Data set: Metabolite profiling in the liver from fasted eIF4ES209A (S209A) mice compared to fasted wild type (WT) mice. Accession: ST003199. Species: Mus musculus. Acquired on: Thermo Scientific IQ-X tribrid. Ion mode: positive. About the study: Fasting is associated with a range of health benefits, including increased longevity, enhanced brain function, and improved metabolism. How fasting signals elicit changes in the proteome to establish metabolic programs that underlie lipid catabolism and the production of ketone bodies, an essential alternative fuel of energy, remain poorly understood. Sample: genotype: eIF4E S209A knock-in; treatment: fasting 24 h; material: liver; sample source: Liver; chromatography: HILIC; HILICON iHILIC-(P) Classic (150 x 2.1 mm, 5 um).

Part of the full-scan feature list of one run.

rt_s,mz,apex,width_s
341,141.066,7.1e4,23
341,104.080,6.9e4,6
341,330.130,5.9e4,8
341,613.302,5.6e4,8
341,376.197,4.9e4,17
341,336.148,4.8e4,11
341,104.060,4.4e4,6
343,136.062,5.4e5,27
343,190.108,3.6e5,49
343,429.202,2.1e5,8
343,275.160,2.0e5,8
343,282.084,1.7e5,8
343,105.068,1.6e5,11
343,207.098,1.2e5,9
343,113.035,1.1e5,11
343,292.122,9.8e4,8
343,351.160,9.4e4,8
343,386.100,8.9e4,8
343,236.149,8.4e4,8
343,211.119,5.9e4,8
343,391.172,5.6e4,8
343,277.103,5.1e4,9
343,247.094,5.0e4,14
343,361.133,4.8e4,8
343,117.066,3.9e4,18
344,240.096,4.1e5,8
344,147.077,3.8e5,11
344,276.108,3.4e5,8
344,201.087,2.6e5,9
344,758.569,2.1e5,9
344,256.070,2.0e5,9
344,496.340,2.0e5,6
344,806.569,1.9e5,9
344,104.076,1.4e5,11
344,197.092,1.4e5,9
344,782.569,1.1e5,17
344,246.091,1.1e5,11
344,431.251,8.0e4,9
344,414.191,6.7e4,14
344,127.073,5.5e4,17
344,808.580,5.5e4,15
344,219.111,5.3e4,8
344,200.103,5.0e4,12
344,290.088,4.9e4,8
344,167.082,4.6e4,31
344,756.554,4.5e4,6
344,210.043,4.4e4,11
344,704.148,4.2e4,6
344,524.371,3.9e4,18
346,323.145,3.1e5,9
346,243.098,2.9e5,8
346,98.071,1.7e5,9
346,382.228,1.0e5,12
346,270.110,8.7e4,11
346,129.066,8.4e4,32
346,166.107,8.2e4,11
346,245.077,7.8e4,8
346,195.088,6.8e4,27
346,198.100,5.6e4,6
346,362.103,5.2e4,11
346,193.134,5.1e4,23
346,345.130,4.4e4,6
346,448.052,4.3e4,13
346,306.101,4.3e4,6
346,403.139,4.2e4,11
346,176.084,3.8e4,11
347,232.112,5.3e5,11
347,171.102,3.5e5,8
347,189.113,3.3e5,8
347,292.176,3.1e5,11
347,212.107,2.6e5,19
347,238.075,2.2e5,8
347,125.096,1.4e5,8
347,168.066,1.3e5,17
347,74.024,1.1e5,8
347,212.080,9.4e4,12
347,244.118,7.8e4,11
347,76.043,4.9e4,9
347,158.129,4.9e4,13
347,226.108,4.4e4,18
347,76.045,4.4e4,11
347,310.114,4.2e4,7
347,158.067,3.9e4,26
349,239.139,2.2e5,13
349,130.050,1.9e5,17
349,212.105,1.8e5,23
349,248.124,1.6e5,12
349,177.044,1.3e5,12
349,192.087,1.3e5,8
349,126.022,1.2e5,7
349,126.055,1.2e5,12
349,179.041,1.1e5,13
349,365.208,1.1e5,23
349,144.066,8.8e4,15
349,228.054,7.4e4,11
349,282.065,6.6e4,12
349,84.044,6.1e4,23
349,285.047,4.6e4,12
349,178.108,4.3e4,11
349,149.023,4.1e4,49
349,287.045,3.7e4,8
350,186.076,5.8e5,10
350,556.219,2.1e5,10
350,260.150,1.9e5,7
350,717.061,1.8e5,15
350,272.080,1.2e5,9
350,278.613,1.1e5,7
350,338.051,1.1e5,13
350,315.014,7.7e4,7
350,719.058,7.4e4,16
350,265.111,7.4e4,7
350,281.056,7.1e4,7
350,257.150,6.9e4,32
350,310.202,6.6e4,29
350,346.044,5.6e4,6
350,465.166,5.2e4,6
350,336.054,4.9e4,13
350,345.176,4.8e4,7
350,181.038,4.8e4,10
350,134.081,3.9e4,21
350,200.128,3.7e4,14
352,118.088,4.5e5,4
352,278.124,3.4e5,9
352,219.098,2.2e5,7
352,155.043,1.4e5,9
352,417.155,1.1e5,7
352,167.070,1.1e5,10
352,145.097,8.9e4,9
352,276.144,7.5e4,9
352,260.113,7.3e4,7
352,340.048,6.6e4,16
352,164.057,6.6e4,12
352,383.219,6.2e4,26
352,188.055,6.0e4,10
352,322.057,5.5e4,17
352,228.123,4.6e4,29
352,182.068,4.3e4,6
352,629.301,4.2e4,7
352,320.153,3.9e4,9
353,713.067,3.7e5,15
353,711.070,3.0e5,15
353,194.103,2.7e5,10
353,294.155,2.5e5,7
353,709.073,1.6e5,15
353,288.145,1.5e5,9
353,183.044,1.4e5,12
353,441.141,8.0e4,6
353,446.055,5.9e4,13
353,383.131,5.3e4,9
353,342.045,4.7e4,12
353,134.058,4.6e4,6
353,499.058,4.4e4,15
353,356.219,4.2e4,10
355,218.103,3.6e5,7
355,236.113,2.4e5,7
355,217.155,1.9e5,9
355,172.097,8.3e4,9
355,386.203,7.9e4,6
355,444.058,5.6e4,15
355,357.166,5.2e4,7
355,80.050,4.8e4,12
355,322.187,4.2e4,10
356,214.108,5.6e5,7
356,368.095,5.4e5,7
356,200.122,4.6e5,7
356,353.156,3.6e5,9
356,144.102,2.7e5,10
356,188.103,2.4e5,12
356,288.085,2.3e5,9
356,159.065,2.1e5,9
356,154.086,1.6e5,9
356,521.232,1.5e5,6
356,291.106,1.4e5,7
356,254.081,1.3e5,14
356,290.106,1.1e5,9
356,289.140,8.5e4,7
356,233.115,6.2e4,9
356,353.192,6.2e4,7
356,345.093,5.6e4,6
356,155.070,5.1e4,6
356,136.076,4.9e4,6
356,264.108,4.8e4,9
356,141.048,4.2e4,9
356,348.171,4.0e4,7
356,295.130,3.7e4,7
356,177.076,3.7e4,7
358,196.097,5.5e5,8
358,358.187,5.1e5,9
358,341.175,3.6e5,7
358,413.196,3.3e5,6
358,483.199,1.2e5,9
358,375.163,1.2e5,8
358,405.170,7.5e4,8
358,160.133,6.8e4,12
358,263.095,6.7e4,6
358,397.165,5.9e4,6
358,168.077,5.7e4,70
358,180.069,5.3e4,9
358,590.215,5.2e4,8
358,270.100,3.9e4,7
359,423.181,4.4e5,9
359,293.117,4.3e5,8
359,203.139,3.4e5,9
359,130.090,3.0e5,9
359,414.163,2.0e5,8
359,130.093,1.5e5,11
359,119.016,1.2e5,8
359,294.182,9.9e4,8
359,262.165,9.7e4,8
359,445.163,8.7e4,8
359,140.038,5.9e4,6
359,87.044,3.8e4,7
359,320.164,3.6e4,6
361,198.124,4.7e5,9
361,487.215,2.7e5,8
361,102.128,2.1e5,49
361,259.100,1.2e5,9
361,318.191,1.1e5,8
361,219.134,7.2e4,9
361,332.117,6.5e4,6
361,112.112,6.3e4,8
361,569.159,6.0e4,6
361,300.278,5.9e4,9
361,435.201,5.6e4,6
361,154.038,4.5e4,6
361,97.076,3.9e4,8
362,378.134,3.9e5,9
362,307.065,2.5e5,9
362,852.180,2.3e5,12
362,382.172,2.1e5,9
362,266.124,1.6e5,29
362,365.193,1.2e5,6
362,234.134,1.2e5,9
362,288.193,9.6e4,14
362,323.039,9.0e4,9
362,146.118,8.7e4,8
362,114.091,8.4e4,11
362,388.147,5.8e4,6
362,174.113,5.8e4,9
362,481.193,5.3e4,9
362,591.141,4.4e4,6
362,518.153,4.4e4,6
364,400.147,4.8e5,8
364,192.123,2.9e5,9
364,344.134,1.5e5,9
364,141.999,1.2e5,8
364,83.547,1.2e5,9
364,246.080,1.1e5,11
364,83.546,1.0e5,9
364,279.094,6.3e4,70
364,158.081,4.3e4,43
364,161.093,3.8e4,26
366,334.205,1.4e5,8
366,116.063,9.9e4,9
367,216.123,5.0e5,9
367,346.187,4.4e5,18
367,116.078,2.8e5,9
367,116.063,2.1e5,11
367,273.108,1.3e5,8
367,116.083,9.9e4,9
367,489.230,8.9e4,8
367,228.054,8.9e4,15
367,204.098,7.9e4,11
367,262.091,7.1e4,12
367,415.139,5.9e4,8
367,103.956,5.4e4,25
367,261.116,5.4e4,9
367,205.101,4.1e4,6
367,274.092,3.6e4,12
369,327.159,6.0e5,12
369,117.068,4.9e5,9
369,262.129,2.9e5,8
369,288.203,1.8e5,15
369,219.019,1.8e5,9
369,169.134,1.3e5,70
369,248.113,1.1e5,15
369,221.017,9.1e4,8
369,353.220,8.8e4,32
369,194.154,8.8e4,72
369,243.109,8.4e4,14
369,498.281,8.4e4,11
369,313.176,7.3e4,22
369,330.204,7.3e4,32
369,115.742,7.2e4,8
369,403.183,6.7e4,8
369,472.193,5.8e4,8
369,260.197,5.5e4,18
369,186.129,5.4e4,28
369,111.092,5.1e4,75
369,153.066,4.3e4,12
369,248.164,4.0e4,21
369,385.256,3.7e4,11
370,322.055,1.2e5,9
370,385.173,9.7e4,8
370,130.123,8.8e4,20
370,142.086,6.8e4,20
370,158.097,3.9e4,73
372,306.081,2.6e5,11
372,157.097,2.2e5,30
372,296.080,1.5e5,9
372,292.176,9.8e4,9
372,174.149,9.2e4,15
372,589.173,8.1e4,6
372,381.181,7.1e4,9
372,160.108,6.3e4,9
372,170.082,6.1e4,15
372,121.966,5.7e4,28
372,404.149,5.1e4,6
372,386.114,4.3e4,6
372,200.184,4.0e4,70
373,203.139,5.4e5,9
373,118.123,3.4e5,11
373,113.107,2.9e5,12
373,242.125,2.8e5,8
373,132.066,2.1e5,9
373,567.191,9.4e4,6
373,153.054,6.5e4,8
373,495.187,6.2e4,8
373,517.169,5.1e4,6
373,233.114,4.7e4,6
373,362.229,4.1e4,6
373,235.913,3.6e4,25
375,230.114,9.3e4,14
375,114.055,6.9e4,12
375,255.091,6.5e4,15
375,163.071,4.9e4,8
375,145.097,4.6e4,6
375,366.134,4.4e4,8
376,262.111,5.1e5,8
376,100.076,3.9e5,8
376,125.071,2.9e5,20
376,95.060,2.7e5,72
376,148.097,2.6e5,9
376,204.087,2.1e5,12
376,252.144,2.1e5,25
376,111.055,1.8e5,75
376,122.071,1.5e5,17
376,171.089,9.5e4,18
376,219.134,9.4e4,6
376,166.098,8.2e4,77
376,125.090,7.8e4,20
376,187.108,7.5e4,64
376,128.071,6.9e4,22
376,170.086,6.2e4,6
376,109.076,5.9e4,18
376,115.123,5.8e4,58
376,158.154,5.3e4,70
376,245.107,5.0e4,15
376,104.072,4.8e4,11
376,113.071,4.8e4,15
376,186.076,4.7e4,14
376,243.122,3.6e4,8
378,102.091,4.4e5,8
378,152.071,4.1e5,8
378,214.108,3.3e5,9
378,120.102,2.2e5,9
378,123.044,1.4e5,9
378,189.087,1.2e5,8
378,170.101,8.5e4,14
378,300.127,8.2e4,9
378,110.071,6.0e4,72
378,83.060,6.0e4,70
378,315.173,5.5e4,15
378,323.145,4.7e4,12
378,127.050,4.4e4,14
378,186.113,3.9e4,12
378,205.097,3.6e4,9
379,457.113,3.8e5,9
379,249.108,1.7e5,9
379,222.098,1.1e5,12
379,383.167,1.0e5,9
379,270.110,1.0e5,9
379,293.081,7.1e4,9
379,172.134,7.0e4,8
379,182.190,6.5e4,17
379,150.055,5.4e4,14
379,334.175,4.9e4,12
379,263.095,4.5e4,8
379,175.054,3.6e4,9
381,72.541,5.7e5,8
381,231.171,3.9e5,9
381,123.044,3.3e5,6
381,344.135,2.6e5,9
381,274.111,2.4e5,8
381,147.044,2.4e5,8
381,151.042,1.9e5,9
381,298.097,1.8e5,11
381,119.049,1.6e5,8
381,796.072,1.3e5,12
381,343.162,9.3e4,9
381,72.790,8.2e4,8
381,212.165,8.2e4,22
381,288.865,7.6e4,8
381,72.791,7.6e4,8
381,194.118,7.3e4,15
381,291.464,7.2e4,8
381,226.144,7.1e4,47
381,356.148,6.6e4,9
381,183.078,6.2e4,9
381,362.102,5.8e4,8
